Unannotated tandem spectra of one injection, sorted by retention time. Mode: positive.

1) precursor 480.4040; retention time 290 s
64.9047, 34
142.8658, 30
143.8553, 29
267.0559, 32
351.3002, 45
421.4548, 34
426.3347, 122
462.3954, 905
463.3957, 134
480.4049, 999

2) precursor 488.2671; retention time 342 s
80.9459, 12
411.2218, 19
429.2315, 66
447.2411, 555
448.2440, 50
465.2519, 999
466.2551, 100
470.2584, 23
483.2621, 69
488.2682, 174

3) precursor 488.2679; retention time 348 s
80.9478, 61
411.2211, 31
429.2321, 48
447.2415, 535
448.2448, 70
465.2520, 999
466.2561, 118
470.2553, 14
483.2627, 76
488.2680, 172

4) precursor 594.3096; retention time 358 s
82.9697, 11
265.0961, 11
268.2353, 11
284.7726, 12
327.8920, 12
487.5301, 12
576.3000, 114
594.3104, 999

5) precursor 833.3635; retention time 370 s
95.0854, 148
150.9905, 59
174.9905, 78
193.0020, 207
203.1790, 63
205.1949, 73
291.0024, 83
361.0386, 55
377.0110, 999
395.0134, 166

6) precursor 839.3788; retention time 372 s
104.9923, 978
120.9868, 538
148.9820, 999
162.9978, 230
206.9871, 72
221.0027, 293
263.0135, 301
383.0197, 711
527.0179, 76
719.3731, 282

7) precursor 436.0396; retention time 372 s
116.9859, 301
150.9914, 213
170.9964, 257
174.9912, 468
189.0068, 256
190.9861, 259
193.0019, 999
216.0177, 206
217.0020, 229
248.9914, 393

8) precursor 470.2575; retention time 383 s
80.9479, 77
411.2201, 119
429.2317, 562
430.2354, 37
435.2473, 26
447.2417, 999
448.2454, 79
452.2444, 32
465.2527, 122
470.2587, 132

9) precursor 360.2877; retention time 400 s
81.0699, 816
95.0855, 801
109.1011, 795
135.1168, 709
136.1202, 798
150.1360, 718
216.1826, 720
248.1723, 719
249.1753, 861
360.2877, 999

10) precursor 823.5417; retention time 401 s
413.2363, 54
415.2822, 24
431.2416, 410
432.2479, 39
449.2568, 999
450.2603, 106
467.2674, 213
472.2740, 160
490.2812, 24
823.5364, 34

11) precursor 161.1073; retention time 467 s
78.9304, 68
96.9411, 20
117.9596, 13
118.9600, 25
119.9571, 381
120.0807, 27
121.0890, 19
137.9675, 112
155.0026, 14
161.1073, 999

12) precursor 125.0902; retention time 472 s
83.0604, 332
84.0445, 32
107.0603, 70
125.0906, 999

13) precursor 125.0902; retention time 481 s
83.0604, 323
107.0605, 71
125.0906, 999

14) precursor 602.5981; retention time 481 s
111.0533, 28
282.2783, 61
295.3116, 367
295.3393, 47
308.2951, 62
321.3286, 213
369.3274, 35
568.3147, 35
602.5976, 999

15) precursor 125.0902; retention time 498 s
83.0604, 325
107.0603, 52
125.0906, 999

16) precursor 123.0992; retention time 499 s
82.0651, 999
83.0603, 363

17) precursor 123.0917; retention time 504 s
82.0650, 19
123.0916, 999

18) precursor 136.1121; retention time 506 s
121.0887, 37
136.1120, 999

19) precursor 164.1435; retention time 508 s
122.0964, 76
123.0916, 999
124.0869, 78
124.0952, 35
164.1434, 712

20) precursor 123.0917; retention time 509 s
82.0650, 16
123.0916, 999

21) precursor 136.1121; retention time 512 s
121.0885, 31
136.1121, 999

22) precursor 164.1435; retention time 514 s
122.0963, 40
123.0917, 999
124.0874, 58
124.0941, 51
164.1435, 548

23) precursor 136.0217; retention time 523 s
121.0885, 211
136.0216, 999

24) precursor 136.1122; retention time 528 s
121.0887, 38
136.1121, 999

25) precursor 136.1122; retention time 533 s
121.0890, 31
136.1121, 999

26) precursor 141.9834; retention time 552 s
59.9305, 100
100.9560, 74
116.9715, 71
118.9674, 999
141.9835, 125

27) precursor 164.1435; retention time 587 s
122.0966, 16
123.0916, 999
124.0950, 49
164.1434, 733

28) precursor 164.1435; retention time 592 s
122.0964, 34
123.0916, 999
124.0870, 13
124.0952, 50
164.1434, 791

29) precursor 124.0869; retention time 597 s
82.0650, 221
124.0870, 999

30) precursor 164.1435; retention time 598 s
122.0964, 30
123.0916, 999
124.0952, 57
164.1434, 930

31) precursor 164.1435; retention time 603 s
122.0963, 37
123.0916, 818
124.0869, 15
124.0951, 59
164.1434, 999

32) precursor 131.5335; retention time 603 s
78.9989, 89
87.0039, 113
88.0042, 999
89.0018, 214
97.0095, 954
98.0072, 182
106.0148, 118
111.0203, 424
115.9641, 396
116.9719, 55

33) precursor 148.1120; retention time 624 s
64.9274, 129
105.9540, 40
123.9643, 805
124.9679, 63
148.1120, 999

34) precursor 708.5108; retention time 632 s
56.0102, 44
57.0700, 48
92.9615, 46
149.1514, 53
439.2025, 102
495.2650, 999
496.2702, 303
551.3300, 542

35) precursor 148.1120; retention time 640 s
64.9274, 172
82.9377, 10
105.9537, 74
123.9643, 999
124.9680, 62
148.1120, 457

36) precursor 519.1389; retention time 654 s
73.0467, 106
91.0573, 342
149.0449, 178
167.0554, 471
239.0942, 83
281.0500, 101
299.0614, 999
300.0621, 89
344.9761, 260
359.0283, 112

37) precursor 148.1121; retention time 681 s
64.9275, 181
105.9536, 92
108.0804, 10
123.9644, 999
124.9678, 67
148.1120, 463

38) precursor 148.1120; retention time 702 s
64.9275, 220
93.0823, 11
105.9538, 78
123.9644, 999
124.9598, 12
124.9678, 51
139.9127, 10
148.1120, 563

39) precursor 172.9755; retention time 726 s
100.0243, 663
116.9719, 547
117.9696, 568
118.0347, 296
130.9664, 534
139.9878, 204
140.9855, 253
148.9776, 999
149.9595, 288
172.9756, 203

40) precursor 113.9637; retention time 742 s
71.0292, 999
72.9372, 292
80.0344, 451
90.9479, 78
91.0011, 681
91.9995, 120
94.0452, 77
100.0063, 116
100.0243, 47
113.9635, 61

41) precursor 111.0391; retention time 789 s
56.9651, 36
70.9419, 40
72.9372, 43
77.9987, 30
87.0040, 999
88.0041, 82
88.0231, 37
90.9477, 25
96.0093, 260
97.0094, 77

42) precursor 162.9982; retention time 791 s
82.0138, 168
100.0243, 999
105.0335, 451
116.9658, 121
118.0349, 402
121.9574, 413
123.0401, 195
139.9820, 426
140.0296, 204
140.9724, 297

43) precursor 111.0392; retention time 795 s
56.9651, 64
70.9419, 60
70.9579, 45
72.9371, 55
77.9987, 44
87.0040, 999
88.0042, 91
88.0231, 62
96.0093, 243
97.0094, 96

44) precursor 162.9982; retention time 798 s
82.0137, 156
100.0243, 999
105.0335, 512
116.9662, 162
118.0348, 393
121.9576, 575
123.0402, 179
139.9820, 488
140.0297, 346
140.9726, 284

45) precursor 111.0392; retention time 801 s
56.9651, 92
70.9419, 74
70.9580, 49
72.9371, 53
77.9986, 38
87.0041, 999
88.0042, 103
88.0231, 78
96.0093, 271
97.0095, 141

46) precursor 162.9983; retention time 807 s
84.9597, 301
100.0243, 999
105.0335, 664
116.9659, 152
118.0350, 394
121.9575, 635
123.0402, 188
139.9820, 630
140.0294, 292
140.9724, 229

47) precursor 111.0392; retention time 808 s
56.9651, 127
70.9419, 116
70.9580, 95
79.0178, 46
87.0041, 999
88.0042, 168
88.0232, 148
96.0093, 239
97.0095, 231
97.0284, 76

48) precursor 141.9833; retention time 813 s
59.9306, 156
60.9580, 186
72.9372, 102
97.0076, 109
100.0243, 209
113.9637, 249
118.9675, 999
120.0236, 719
131.9743, 91
141.9836, 173

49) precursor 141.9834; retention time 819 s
59.9305, 144
60.9580, 138
72.9371, 86
97.0076, 93
100.0243, 226
113.9637, 226
118.9674, 999
120.0236, 591
131.9743, 85
141.9836, 178

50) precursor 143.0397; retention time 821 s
60.9579, 180
79.0178, 96
84.9597, 977
88.0232, 90
97.0076, 153
102.9702, 171
118.9674, 307
120.0236, 999
120.9650, 78
143.0395, 100

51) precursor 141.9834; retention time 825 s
59.9306, 161
60.9580, 84
72.9371, 95
100.0243, 199
113.9637, 219
118.0349, 78
118.9675, 999
120.0236, 491
131.9743, 78
141.9836, 184

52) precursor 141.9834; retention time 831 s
59.9305, 156
72.9372, 142
90.9477, 71
100.0243, 222
113.9637, 302
118.0350, 101
118.9675, 999
120.0236, 522
131.9742, 126
141.9836, 182

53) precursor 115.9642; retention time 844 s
55.9347, 44
56.9651, 999
57.9351, 61
70.0653, 40
72.9372, 45
74.9376, 197
90.9477, 21
92.9482, 106
97.9913, 32
115.9641, 81

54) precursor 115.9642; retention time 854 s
55.9348, 49
56.9651, 999
57.9351, 103
70.0652, 55
72.9372, 67
74.9376, 188
90.9476, 27
92.9481, 94
97.9913, 30
115.9640, 88

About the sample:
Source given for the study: Mammalia
Instrument: Q Exactive
Preparation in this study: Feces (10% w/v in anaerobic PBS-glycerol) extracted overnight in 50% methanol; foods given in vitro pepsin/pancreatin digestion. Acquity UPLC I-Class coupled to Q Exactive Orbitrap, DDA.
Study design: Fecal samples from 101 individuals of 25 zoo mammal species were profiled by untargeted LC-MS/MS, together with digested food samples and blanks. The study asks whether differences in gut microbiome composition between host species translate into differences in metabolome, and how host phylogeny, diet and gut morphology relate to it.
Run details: extract: 50% methanol; material: in vitro digested food; method: LC-MS/MS, Q Exactive, DDA
Title: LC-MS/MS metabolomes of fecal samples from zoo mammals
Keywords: Feces
Repository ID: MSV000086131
